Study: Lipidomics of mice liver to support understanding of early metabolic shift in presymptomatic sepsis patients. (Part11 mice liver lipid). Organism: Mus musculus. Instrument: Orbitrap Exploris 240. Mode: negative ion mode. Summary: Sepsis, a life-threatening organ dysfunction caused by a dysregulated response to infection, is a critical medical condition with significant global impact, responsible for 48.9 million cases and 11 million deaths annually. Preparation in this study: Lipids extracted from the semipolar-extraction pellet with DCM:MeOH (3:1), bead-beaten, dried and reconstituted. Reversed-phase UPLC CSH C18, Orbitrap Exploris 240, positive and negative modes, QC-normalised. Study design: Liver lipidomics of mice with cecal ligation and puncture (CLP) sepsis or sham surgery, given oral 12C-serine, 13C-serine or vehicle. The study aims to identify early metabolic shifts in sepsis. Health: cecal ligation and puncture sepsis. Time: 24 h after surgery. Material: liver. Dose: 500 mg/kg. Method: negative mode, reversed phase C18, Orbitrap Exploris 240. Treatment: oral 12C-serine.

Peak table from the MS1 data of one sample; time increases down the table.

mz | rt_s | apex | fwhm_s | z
1008.527 | 377 | 1.1e5 | 7 | 1
1040.478 | 377 | 1.1e5 | 8 | 1
962.472 | 377 | 1.1e5 | 9 | 1
201.071 | 377 | 8.3e4 | 9 | -
989.539 | 377 | 7.1e4 | 8 | -
507.294 | 377 | 6.4e4 | 13 | -
1056.522 | 377 | 6.3e4 | 9 | -
460.104 | 377 | 6.0e4 | 22 | -
1070.494 | 377 | 5.7e4 | 9 | -
1076.513 | 377 | 5.7e4 | 8 | -
1158.480 | 377 | 5.4e4 | 5 | -
495.220 | 377 | 5.3e4 | 11 | -
839.539 | 377 | 5.1e4 | 6 | -
978.506 | 378 | 1.6e5 | 8 | 1
813.548 | 378 | 1.3e5 | 7 | -
886.515 | 378 | 1.2e5 | 7 | 1
1030.459 | 378 | 1.1e5 | 6 | -
969.493 | 378 | 6.7e4 | 10 | 1
729.176 | 378 | 6.1e4 | 7 | 1
1216.432 | 378 | 6.0e4 | 6 | -
1176.453 | 378 | 5.9e4 | 10 | -
449.312 | 378 | 5.7e4 | 9 | -
1223.453 | 378 | 5.7e4 | 9 | -
940.538 | 379 | 2.1e5 | 8 | 1
771.518 | 379 | 2.0e5 | 9 | 1
1086.475 | 379 | 1.9e5 | 9 | 1
960.538 | 379 | 1.4e5 | 6 | 1
974.494 | 379 | 1.1e5 | 7 | 1
225.002 | 379 | 9.5e4 | 7 | -
1144.435 | 379 | 9.4e4 | 7 | -
1108.465 | 379 | 9.4e4 | 7 | 1
1046.493 | 379 | 7.5e4 | 7 | -
467.189 | 379 | 7.1e4 | 12 | -
1083.468 | 379 | 6.4e4 | 10 | 1
1001.493 | 379 | 6.0e4 | 8 | 1
1138.483 | 379 | 5.2e4 | 5 | -
1014.478 | 379 | 1.7e5 | 9 | 1
988.535 | 379 | 1.2e5 | 8 | -
1031.530 | 379 | 1.1e5 | 10 | 1
880.528 | 379 | 8.9e4 | 7 | -
973.502 | 379 | 7.8e4 | 6 | -
766.536 | 379 | 5.7e4 | 10 | -
318.937 | 379 | 5.2e4 | 12 | -
968.486 | 380 | 8.0e4 | 9 | -
900.494 | 380 | 7.4e4 | 7 | -
203.082 | 380 | 6.5e4 | 12 | -
1494.050 | 380 | 5.7e4 | 7 | 1
608.330 | 381 | 9.3e4 | 43 | -
257.955 | 381 | 9.3e4 | 20 | -
417.207 | 381 | 6.0e4 | 8 | -
885.554 | 381 | 2.1e5 | 7 | 1
842.450 | 382 | 2.8e5 | 7 | 1
770.449 | 382 | 9.7e4 | 6 | -
784.513 | 382 | 6.7e4 | 7 | 1
916.456 | 382 | 5.4e4 | 10 | 1
848.467 | 383 | 1.4e5 | 7 | 1
313.054 | 383 | 1.1e5 | 65 | -
1040.395 | 383 | 5.8e4 | 6 | -
910.436 | 383 | 1.6e5 | 8 | 1
978.425 | 383 | 8.1e4 | 7 | 1
810.459 | 383 | 7.9e4 | 7 | 1
832.439 | 383 | 6.5e4 | 6 | -
972.407 | 383 | 6.5e4 | 8 | -
391.031 | 384 | 5.9e4 | 44 | -
220.845 | 384 | 5.1e4 | 11 | -
797.464 | 384 | 5.0e4 | 6 | -
733.480 | 385 | 1.2e5 | 15 | 1
257.819 | 385 | 1.4e5 | 12 | -
212.911 | 385 | 6.5e4 | 17 | -
297.869 | 385 | 5.6e4 | 34 | -
207.837 | 386 | 2.2e5 | 11 | -
218.817 | 386 | 5.7e4 | 7 | -
220.814 | 386 | 5.4e4 | 13 | -
261.892 | 387 | 1.4e5 | 12 | -
263.889 | 387 | 9.5e4 | 11 | -
798.529 | 387 | 6.6e4 | 9 | -
205.840 | 387 | 2.3e5 | 13 | -
504.135 | 387 | 1.1e5 | 47 | -
303.939 | 387 | 6.4e4 | 13 | -
616.224 | 387 | 5.4e4 | 41 | -
299.866 | 387 | 5.4e4 | 13 | -
352.854 | 387 | 4.9e4 | 3 | -
960.452 | 388 | 1.7e5 | 7 | -
820.465 | 388 | 9.8e4 | 7 | 1
860.474 | 388 | 6.9e4 | 7 | -
812.522 | 389 | 1.7e5 | 7 | 1
494.106 | 389 | 1.0e5 | 14 | -
892.465 | 389 | 2.6e5 | 7 | 1
773.533 | 389 | 2.4e5 | 7 | 1
898.482 | 389 | 1.3e5 | 7 | 1
876.488 | 389 | 5.4e4 | 7 | -
259.816 | 389 | 5.2e4 | 13 | -
876.575 | 390 | 2.0e5 | 9 | 1
804.479 | 390 | 1.2e5 | 7 | 1
897.549 | 390 | 1.2e5 | 7 | 1
961.456 | 390 | 8.9e4 | 6 | -
866.450 | 390 | 8.2e4 | 7 | 1
1028.440 | 390 | 7.1e4 | 7 | 1
934.436 | 390 | 5.0e4 | 6 | -
847.534 | 391 | 1.6e5 | 6 | 1
